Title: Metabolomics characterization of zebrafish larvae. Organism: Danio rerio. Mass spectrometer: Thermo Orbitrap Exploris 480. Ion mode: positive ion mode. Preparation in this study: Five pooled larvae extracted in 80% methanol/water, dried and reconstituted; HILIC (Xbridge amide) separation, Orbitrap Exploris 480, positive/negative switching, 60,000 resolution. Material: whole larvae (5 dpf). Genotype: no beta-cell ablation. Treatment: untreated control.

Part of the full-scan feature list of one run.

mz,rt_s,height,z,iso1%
344.929,158,1.5e5,-,-
336.326,158,1.4e5,-,-
215.128,158,1.4e5,-,-
315.228,158,9.4e4,-,-
760.513,158,9.3e4,-,-
746.568,158,9.2e4,1,46
720.558,158,8.4e4,-,-
574.432,158,8.0e4,-,-
346.259,158,7.8e4,-,-
165.127,158,6.9e4,-,-
583.392,158,6.8e4,2,94
149.023,158,6.7e4,-,-
82.053,159,4.7e5,-,-
387.079,159,4.2e5,-,-
346.332,159,3.4e5,1,18
188.165,159,1.6e5,-,-
295.212,159,1.4e5,-,-
343.205,159,1.2e5,-,-
170.154,159,9.2e4,-,-
609.271,159,8.3e4,-,-
340.179,159,7.7e4,-,-
232.154,159,7.6e4,-,-
100.398,159,7.5e4,-,-
474.075,159,7.0e4,-,-
767.565,159,2.2e5,-,-
100.287,159,1.6e5,-,-
554.238,159,1.4e5,-,-
193.159,159,1.3e5,-,-
853.563,159,1.2e5,-,-
243.207,159,8.0e4,-,-
169.076,159,6.6e4,-,-
878.574,160,3.2e5,1,50
601.519,160,2.0e5,-,-
211.169,160,1.9e5,-,-
92.950,160,1.9e5,-,-
270.206,160,9.6e4,-,-
302.132,160,9.2e4,-,-
83.060,160,8.6e4,-,-
311.233,160,8.3e4,-,-
356.264,161,1.7e5,-,-
298.186,161,1.6e5,-,-
222.052,161,1.3e5,-,-
400.291,161,1.2e5,-,-
341.153,161,9.9e4,-,-
254.160,161,8.9e4,-,-
156.077,161,8.3e4,-,-
320.316,161,7.0e4,-,-
794.567,161,6.7e4,-,-
450.270,162,5.9e5,1,18
327.098,162,5.6e5,1,23
614.643,162,4.4e5,-,-
198.185,162,4.1e5,-,-
284.170,162,3.2e5,-,-
575.503,162,2.4e5,1,37
352.091,162,2.4e5,-,-
415.233,162,2.3e5,-,-
862.559,162,2.2e5,1,71
852.559,162,2.2e5,-,-
334.223,162,2.0e5,-,-
578.523,162,2.0e5,-,-
240.144,162,1.9e5,-,-
317.196,162,1.9e5,-,-
180.174,162,1.5e5,-,-
861.548,162,1.4e5,-,-
303.289,162,1.1e5,-,-
223.117,162,1.1e5,-,-
245.175,162,1.1e5,-,-
163.148,162,1.0e5,-,-
239.149,162,9.6e4,-,-
266.173,162,9.2e4,-,-
803.684,162,8.6e4,-,-
208.170,162,8.0e4,-,-
613.519,162,7.7e4,-,-
267.144,162,7.2e4,-,-
212.068,162,7.0e4,-,-
397.222,162,6.9e4,-,-
786.529,162,6.7e4,-,-
538.244,162,1.3e5,-,-
890.573,162,1.1e5,-,-
144.138,162,9.8e4,-,-
328.197,163,1.2e5,-,-
833.713,163,7.5e4,-,-
342.212,163,7.3e4,-,-
133.076,163,6.4e4,-,-
386.117,164,6.1e5,1,18
805.690,164,3.9e5,-,-
526.244,164,1.7e5,-,-
191.081,164,1.5e5,-,-
344.073,164,1.4e5,-,-
330.228,164,1.4e5,-,-
612.637,164,1.3e5,-,-
338.163,164,1.1e5,-,-
602.523,164,9.5e4,-,-
749.533,164,8.8e4,-,-
327.232,164,8.4e4,-,-
242.175,164,7.6e4,-,-
538.301,164,6.9e4,-,-
95.085,164,6.9e4,-,-
272.132,164,6.5e5,-,-
319.140,164,6.3e5,-,-
